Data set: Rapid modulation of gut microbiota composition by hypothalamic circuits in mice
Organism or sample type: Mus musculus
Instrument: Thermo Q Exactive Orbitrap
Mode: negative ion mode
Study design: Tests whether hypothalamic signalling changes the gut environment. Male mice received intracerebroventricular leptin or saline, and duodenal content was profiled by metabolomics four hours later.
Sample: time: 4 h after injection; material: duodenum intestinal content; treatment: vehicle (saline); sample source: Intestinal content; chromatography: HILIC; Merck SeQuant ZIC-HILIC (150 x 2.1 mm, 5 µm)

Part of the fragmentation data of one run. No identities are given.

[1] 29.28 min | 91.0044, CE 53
S 40-100% | 57.9528 / 58.9574 / 60.1563 / 65.4856 / 69.0663 / 70.8604 / 75.1633 / 81.2915 / 83.2751

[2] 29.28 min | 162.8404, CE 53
S 40-100% | 61.9883 / 162.8406
W 0-10% | 67.0004 / 76.0953 / 85.0626 / 91.9922 / 99.9946

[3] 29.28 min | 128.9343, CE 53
S 40-100% | 84.9437
M 10-40% | 57.3454 / 68.1026 / 91.9901

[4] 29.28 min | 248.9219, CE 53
S 40-100% | 99.9270
M 10-40% | 61.9883 / 64.0349 / 72.9656 / 91.9893 / 91.9944 / 116.9827

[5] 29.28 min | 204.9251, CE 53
S 40-100% | 61.9883
W 0-10% | 91.9930 / 147.9790 / 152.1204

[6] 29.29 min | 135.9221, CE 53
S 40-100% | 61.9883
M 10-40% | 91.9906
W 0-10% | 69.0007 / 82.0395 / 83.9560 / 127.9066

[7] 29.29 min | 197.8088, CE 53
S 40-100% | 61.9883 / 91.9904 / 162.8412 / 197.8085
M 10-40% | 57.9781 / 63.9471 / 68.9959 / 87.0100 / 160.8427

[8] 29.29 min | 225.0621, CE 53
S 40-100% | 61.9884 / 86.1136 / 166.1688 / 220.1294

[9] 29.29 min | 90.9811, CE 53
S 40-100% | 59.6228 / 75.3524 / 76.1904 / 77.1907 / 83.9332 / 86.3082

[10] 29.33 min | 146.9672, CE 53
S 40-100% | 61.9884

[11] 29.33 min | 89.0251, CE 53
S 40-100% | 89.0250
W 0-10% | 52.4143 / 60.2211 / 66.4717 / 75.3651 / 78.9457 / 84.2156

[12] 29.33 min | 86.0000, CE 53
S 40-100% | 86.0003
W 0-10% | 55.5451 / 58.3704 / 63.1981 / 71.9046

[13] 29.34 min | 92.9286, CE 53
S 40-100% | 65.0146 / 92.9289
M 10-40% | 61.9510 / 66.0096

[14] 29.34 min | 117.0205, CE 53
S 40-100% | 73.0298 / 99.9270
M 10-40% | 91.0902 / 111.1052 / 117.0207

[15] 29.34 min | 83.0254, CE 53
S 40-100% | 83.0256
M 10-40% | 58.8905 / 63.9534 / 67.0747 / 73.9684

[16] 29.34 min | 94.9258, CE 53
S 40-100% | 71.4980 / 71.6185 / 86.2049 / 91.5767 / 91.9920 / 94.9260
M 10-40% | 50.8333

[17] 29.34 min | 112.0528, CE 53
S 40-100% | 112.0531
M 10-40% | 60.0763 / 84.9253 / 89.0794

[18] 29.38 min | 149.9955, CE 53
S 40-100% | 106.0062 / 149.9965
M 10-40% | 57.0428 / 62.0338 / 91.9900

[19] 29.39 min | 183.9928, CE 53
S 40-100% | 68.9959 / 69.9994
M 10-40% | 112.9870 / 113.9905
W 0-10% | 80.9080 / 88.8880 / 91.9910

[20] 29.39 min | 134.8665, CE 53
S 40-100% | 92.0261 / 134.8670
M 10-40% | 59.0219 / 65.0145 / 66.0099 / 99.9775 / 103.0485

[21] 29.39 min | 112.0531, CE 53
S 40-100% | 112.0531
M 10-40% | 50.5614 / 57.3694 / 57.4891 / 62.6731 / 63.2938 / 69.6604 / 91.0991 / 91.4922 / 91.9894 / 97.3846 / 103.4194 / 107.3870

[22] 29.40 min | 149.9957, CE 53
S 40-100% | 71.0704 / 91.9916 / 106.9368 / 108.0215

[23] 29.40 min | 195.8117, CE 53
S 40-100% | 61.9886 / 91.9914 / 160.8437
M 10-40% | 115.1199

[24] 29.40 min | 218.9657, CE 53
S 40-100% | 61.9884 / 68.9959 / 91.9917 / 154.9489
M 10-40% | 56.9255 / 94.0398 / 106.0310 / 210.1336

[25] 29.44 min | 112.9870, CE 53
S 40-100% | 68.9959
W 0-10% | 112.9873

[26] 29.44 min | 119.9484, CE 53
S 40-100% | 61.9884

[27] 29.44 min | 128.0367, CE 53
S 40-100% | 128.0368
M 10-40% | 63.6707 / 91.9920 / 121.7668
W 0-10% | 67.4290 / 77.3118 / 97.9456 / 123.4967

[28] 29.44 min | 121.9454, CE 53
S 40-100% | 61.9883
W 0-10% | 54.3510 / 54.4982 / 56.0763 / 86.6021 / 112.6624

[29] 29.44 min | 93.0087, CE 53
S 40-100% | 64.0068 / 65.0146 / 93.0103
M 10-40% | 58.0183

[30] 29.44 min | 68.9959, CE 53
S 40-100% | 51.1923 / 60.0900

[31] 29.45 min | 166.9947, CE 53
S 40-100% | 68.9958
M 10-40% | 91.9025 / 91.9896 / 143.9703

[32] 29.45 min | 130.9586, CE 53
S 40-100% | 50.5815 / 61.9887 / 84.9097 / 92.7826

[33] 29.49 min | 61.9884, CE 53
S 40-100% | 61.9884

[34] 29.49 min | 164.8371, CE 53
S 40-100% | 164.8378
M 10-40% | 61.9884 / 65.9986 / 91.9923

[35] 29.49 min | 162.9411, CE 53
S 40-100% | 61.9884
W 0-10% | 65.0826 / 120.0263

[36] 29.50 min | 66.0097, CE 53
S 40-100% | 66.0098
W 0-10% | 63.9380

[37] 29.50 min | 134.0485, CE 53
S 40-100% | 107.0374 / 134.0489
M 10-40% | 52.7303 / 71.7487 / 74.4100 / 91.9919 / 115.6555 / 116.3625

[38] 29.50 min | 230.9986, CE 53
S 40-100% | 68.9959
M 10-40% | 66.9638 / 80.9421 / 87.0219 / 91.9910

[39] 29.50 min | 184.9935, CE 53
S 40-100% | 68.9959
M 10-40% | 61.9881 / 91.9886 / 91.9935 / 141.8844

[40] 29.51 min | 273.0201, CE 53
S 40-100% | 68.9962 / 84.9448 / 91.9923
M 10-40% | 74.9628
